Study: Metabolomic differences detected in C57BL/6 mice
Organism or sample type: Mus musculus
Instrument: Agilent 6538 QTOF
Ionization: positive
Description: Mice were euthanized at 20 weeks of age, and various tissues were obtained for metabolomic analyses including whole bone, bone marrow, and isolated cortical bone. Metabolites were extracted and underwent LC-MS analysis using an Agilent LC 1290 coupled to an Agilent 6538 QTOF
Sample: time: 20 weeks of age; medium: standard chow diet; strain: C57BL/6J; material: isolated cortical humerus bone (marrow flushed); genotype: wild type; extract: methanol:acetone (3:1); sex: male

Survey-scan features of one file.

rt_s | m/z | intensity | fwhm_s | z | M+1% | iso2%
94 | 763.376 | 2.9e3 | 11 | - | - | -
94 | 110.093 | 2.2e3 | 12 | - | - | -
96 | 875.497 | 3.5e3 | 16 | - | - | -
96 | 411.093 | 3.3e3 | 14 | - | - | -
96 | 241.996 | 2.8e3 | 22 | - | - | -
96 | 820.592 | 2.1e3 | 31 | 1 | 81 | -
96 | 195.992 | 1.8e3 | 19 | - | - | -
97 | 532.323 | 8.0e3 | 19 | 1 | 33 | -
97 | 787.450 | 7.6e3 | 19 | 1 | 46 | 29
97 | 781.654 | 4.7e3 | 16 | - | - | -
97 | 364.157 | 4.1e3 | 20 | - | - | -
97 | 226.100 | 4.0e3 | 50 | - | - | -
97 | 450.282 | 3.1e3 | 34 | - | - | -
97 | 281.057 | 3.0e3 | 20 | - | - | -
97 | 309.985 | 2.9e3 | 16 | - | - | -
97 | 300.211 | 2.3e3 | 27 | - | - | -
97 | 746.558 | 2.2e3 | 14 | - | - | -
97 | 513.066 | 1.9e3 | 10 | - | - | -
98 | 504.297 | 4.9e3 | 20 | 1 | 44 | -
98 | 808.572 | 4.4e3 | 12 | - | - | -
98 | 492.997 | 2.5e3 | 22 | - | - | -
98 | 278.225 | 2.1e3 | 14 | - | - | -
98 | 505.172 | 2.0e3 | 19 | - | - | -
98 | 220.106 | 1.6e3 | 18 | - | - | -
100 | 357.025 | 5.4e3 | 30 | - | - | -
100 | 469.033 | 4.1e3 | 18 | - | - | -
100 | 761.474 | 3.6e3 | 12 | - | - | -
100 | 291.050 | 2.9e3 | 15 | - | - | -
100 | 785.490 | 2.8e3 | 18 | - | - | -
100 | 820.583 | 2.0e3 | 20 | - | - | -
100 | 601.312 | 1.8e3 | 15 | - | - | -
101 | 893.432 | 5.5e3 | 11 | 1 | 43 | -
101 | 427.091 | 1.6e3 | 10 | - | - | -
101 | 793.562 | 1.6e3 | 7 | - | - | -
103 | 425.009 | 6.7e3 | 31 | - | - | -
103 | 314.995 | 3.4e3 | 12 | - | - | -
103 | 705.508 | 1.9e3 | 11 | - | - | -
103 | 530.231 | 1.9e3 | 12 | - | - | -
103 | 961.423 | 1.8e3 | 8 | - | - | -
104 | 295.087 | 2.1e3 | 25 | - | - | -
104 | 743.444 | 2.0e3 | 11 | - | - | -
104 | 196.123 | 1.9e3 | 20 | - | - | -
104 | 683.421 | 1.8e3 | 10 | - | - | -
104 | 348.020 | 1.5e3 | 15 | - | - | -
104 | 919.529 | 1.4e3 | 15 | - | - | -
104 | 807.396 | 1.3e3 | 7 | - | - | -
105 | 458.287 | 4.8e3 | 19 | - | - | -
105 | 347.197 | 3.7e3 | 11 | - | - | -
105 | 926.627 | 3.2e3 | 49 | - | - | -
105 | 421.232 | 2.1e3 | 7 | - | - | -
105 | 560.983 | 1.9e3 | 14 | - | - | -
105 | 119.123 | 1.6e3 | 15 | - | - | -
107 | 120.101 | 2.2e3 | 7 | - | - | -
108 | 430.259 | 6.4e3 | 25 | 1 | 33 | -
108 | 905.512 | 6.0e3 | 26 | 1 | 59 | 28
108 | 510.250 | 3.7e3 | 20 | - | - | -
108 | 776.568 | 2.6e3 | 16 | 1 | 64 | -
108 | 230.034 | 2.3e3 | 33 | - | - | -
108 | 519.324 | 2.2e3 | 16 | - | - | -
108 | 402.264 | 1.9e3 | 11 | - | - | -
108 | 832.481 | 1.8e3 | 25 | - | - | -
109 | 898.598 | 3.8e3 | 31 | 1 | 72 | -
109 | 548.321 | 3.4e3 | 18 | - | - | -
109 | 947.545 | 3.0e3 | 27 | - | - | -
109 | 184.977 | 2.6e3 | 45 | - | - | -
109 | 829.513 | 2.3e3 | 8 | - | - | -
109 | 294.932 | 1.9e3 | 10 | - | - | -
109 | 599.378 | 1.6e3 | 16 | - | - | -
109 | 400.334 | 1.2e3 | 14 | - | - | -
111 | 576.351 | 4.3e3 | 12 | - | - | -
111 | 317.153 | 2.8e3 | 27 | - | - | -
111 | 748.536 | 2.3e3 | 15 | - | - | -
111 | 200.123 | 2.2e3 | 27 | - | - | -
111 | 258.102 | 1.9e3 | 14 | - | - | -
111 | 242.136 | 1.8e3 | 11 | - | - | -
112 | 279.078 | 4.8e3 | 40 | - | - | -
112 | 937.463 | 3.9e3 | 11 | 1 | 52 | -
112 | 162.996 | 2.3e3 | 34 | - | - | -
112 | 853.592 | 1.3e3 | 8 | - | - | -
112 | 865.610 | 1.3e3 | 12 | - | - | -
113 | 412.237 | 7.8e3 | 12 | 2 | 37 | -
113 | 364.164 | 4.9e3 | 25 | - | - | -
113 | 388.153 | 3.5e3 | 20 | - | - | -
113 | 824.682 | 3.4e3 | 10 | - | - | -
113 | 570.363 | 3.1e3 | 8 | 2 | 54 | -
113 | 387.229 | 1.8e3 | 11 | - | - | -
113 | 465.260 | 1.8e3 | 8 | - | - | -
115 | 133.084 | 7.7e3 | 18 | - | - | -
115 | 463.049 | 4.4e3 | 22 | - | - | -
115 | 277.100 | 3.9e3 | 8 | - | - | -
115 | 754.494 | 3.4e3 | 7 | - | - | -
115 | 512.318 | 3.0e3 | 15 | - | - | -
115 | 177.107 | 2.8e3 | 22 | - | - | -
115 | 541.340 | 2.6e3 | 16 | 2 | 68 | -
115 | 142.979 | 2.6e3 | 20 | - | - | -
115 | 309.012 | 2.6e3 | 15 | - | - | -
115 | 485.030 | 2.6e3 | 26 | - | - | -
115 | 405.108 | 2.1e3 | 31 | - | - | -
115 | 221.097 | 2.0e3 | 12 | - | - | -
115 | 351.024 | 1.9e3 | 7 | - | - | -
115 | 409.185 | 1.8e3 | 20 | - | - | -
115 | 570.355 | 1.7e3 | 14 | 2 | 98 | -
115 | 630.151 | 1.6e3 | 14 | - | - | -
116 | 240.149 | 7.6e3 | 15 | - | - | -
116 | 327.052 | 5.2e3 | 8 | - | - | -
116 | 330.995 | 4.4e3 | 25 | - | - | -
116 | 781.528 | 4.1e3 | 8 | - | - | -
116 | 795.532 | 3.3e3 | 12 | - | - | -
116 | 545.028 | 3.1e3 | 11 | - | - | -
116 | 567.013 | 2.8e3 | 10 | - | - | -
116 | 505.008 | 2.8e3 | 18 | - | - | -
116 | 631.112 | 2.7e3 | 7 | - | - | -
116 | 443.005 | 2.1e3 | 19 | - | - | -
116 | 439.003 | 2.0e3 | 14 | - | - | -
116 | 447.283 | 1.6e3 | 29 | - | - | -
116 | 637.067 | 1.4e3 | 5 | - | - | -
118 | 275.141 | 7.4e3 | 27 | - | - | -
118 | 243.079 | 6.7e3 | 31 | - | - | -
118 | 460.979 | 6.2e3 | 19 | - | - | -
118 | 329.043 | 5.9e3 | 40 | - | - | -
118 | 265.059 | 5.3e3 | 18 | - | - | -
118 | 474.283 | 3.6e3 | 15 | - | - | -
118 | 502.315 | 3.5e3 | 14 | - | - | -
118 | 377.024 | 2.7e3 | 10 | - | - | -
118 | 483.293 | 2.5e3 | 12 | - | - | -
118 | 719.040 | 2.4e3 | 7 | - | - | -
118 | 187.055 | 2.0e3 | 14 | - | - | -
118 | 526.992 | 1.9e3 | 12 | - | - | -
118 | 643.411 | 1.7e3 | 12 | - | - | -
118 | 182.113 | 1.5e3 | 29 | - | - | -
119 | 150.993 | 5.4e3 | 22 | - | - | -
119 | 391.222 | 4.8e3 | 10 | - | - | -
119 | 151.121 | 4.0e3 | 52 | - | - | -
119 | 338.126 | 3.6e3 | 33 | - | - | -
119 | 681.005 | 3.1e3 | 15 | - | - | -
119 | 233.093 | 3.0e3 | 20 | - | - | -
119 | 254.960 | 2.9e3 | 12 | - | - | -
119 | 318.908 | 2.9e3 | 12 | - | - | -
119 | 338.983 | 2.4e3 | 31 | - | - | -
119 | 510.336 | 2.3e3 | 14 | - | - | -
119 | 260.122 | 2.2e3 | 10 | - | - | -
119 | 970.654 | 1.9e3 | 12 | - | - | -
119 | 864.612 | 1.6e3 | 15 | - | - | -
120 | 460.986 | 5.8e3 | 19 | - | - | -
120 | 957.644 | 3.9e3 | 19 | - | - | -
120 | 332.972 | 3.7e3 | 22 | - | - | -
120 | 596.954 | 2.8e3 | 18 | - | - | -
120 | 680.996 | 2.6e3 | 14 | - | - | -
120 | 873.544 | 2.4e3 | 11 | - | - | -
120 | 466.987 | 2.3e3 | 8 | - | - | -
120 | 281.197 | 2.2e3 | 60 | - | - | -
120 | 656.979 | 2.1e3 | 8 | - | - | -
120 | 927.631 | 2.1e3 | 31 | - | - | -
120 | 432.766 | 2.0e3 | 12 | - | - | -
120 | 715.436 | 1.8e3 | 18 | - | - | -
120 | 650.417 | 1.8e3 | 8 | - | - | -
120 | 450.953 | 1.7e3 | 11 | - | - | -
120 | 899.604 | 1.3e3 | 8 | - | - | -
122 | 528.974 | 7.3e3 | 14 | - | - | -
122 | 482.964 | 4.9e3 | 18 | - | - | -
122 | 843.564 | 2.7e3 | 37 | - | - | -
122 | 621.390 | 2.5e3 | 16 | - | - | -
122 | 446.283 | 2.5e3 | 10 | - | - | -
122 | 664.946 | 2.4e3 | 10 | - | - | -
122 | 431.775 | 2.4e3 | 11 | - | - | -
122 | 427.091 | 2.3e3 | 11 | - | - | -
122 | 595.374 | 2.0e3 | 16 | - | - | -
122 | 506.987 | 2.0e3 | 18 | - | - | -
122 | 702.979 | 1.8e3 | 11 | - | - | -
122 | 876.997 | 1.7e3 | 11 | - | - | -
122 | 981.486 | 1.7e3 | 5 | - | - | -
122 | 942.623 | 1.5e3 | 11 | - | - | -
122 | 930.607 | 1.2e3 | 12 | - | - | -
123 | 550.954 | 5.0e3 | 12 | - | - | -
123 | 157.140 | 4.4e3 | 63 | - | - | -
123 | 563.350 | 4.1e3 | 18 | 2 | 47 | -
123 | 592.374 | 3.7e3 | 11 | 2 | 80 | -
123 | 534.331 | 3.5e3 | 16 | 2 | 55 | -
123 | 686.926 | 3.5e3 | 10 | - | - | -
123 | 618.939 | 3.5e3 | 16 | - | - | -
123 | 505.312 | 3.3e3 | 18 | - | - | -
123 | 326.241 | 2.3e3 | 10 | - | - | -
123 | 200.970 | 1.9e3 | 12 | - | - | -
123 | 315.002 | 1.7e3 | 10 | - | - | -
123 | 716.450 | 1.7e3 | 12 | - | - | -
123 | 549.331 | 1.7e3 | 10 | - | - | -
123 | 694.888 | 1.7e3 | 11 | - | - | -
123 | 128.140 | 1.7e3 | 16 | - | - | -
124 | 928.611 | 6.6e3 | 15 | - | - | -
124 | 956.639 | 5.8e3 | 20 | - | - | -
124 | 558.918 | 5.1e3 | 11 | - | - | -
124 | 264.132 | 5.0e3 | 14 | - | - | -
124 | 490.930 | 4.5e3 | 14 | - | - | -
124 | 592.366 | 3.1e3 | 18 | 2 | 94 | -
124 | 435.759 | 2.4e3 | 10 | - | - | -
124 | 474.934 | 2.3e3 | 8 | - | - | -
124 | 276.938 | 2.3e3 | 11 | - | - | -
124 | 847.850 | 2.0e3 | 10 | - | - | -
124 | 602.942 | 1.8e3 | 11 | - | - | -
124 | 934.921 | 1.5e3 | 8 | - | - | -
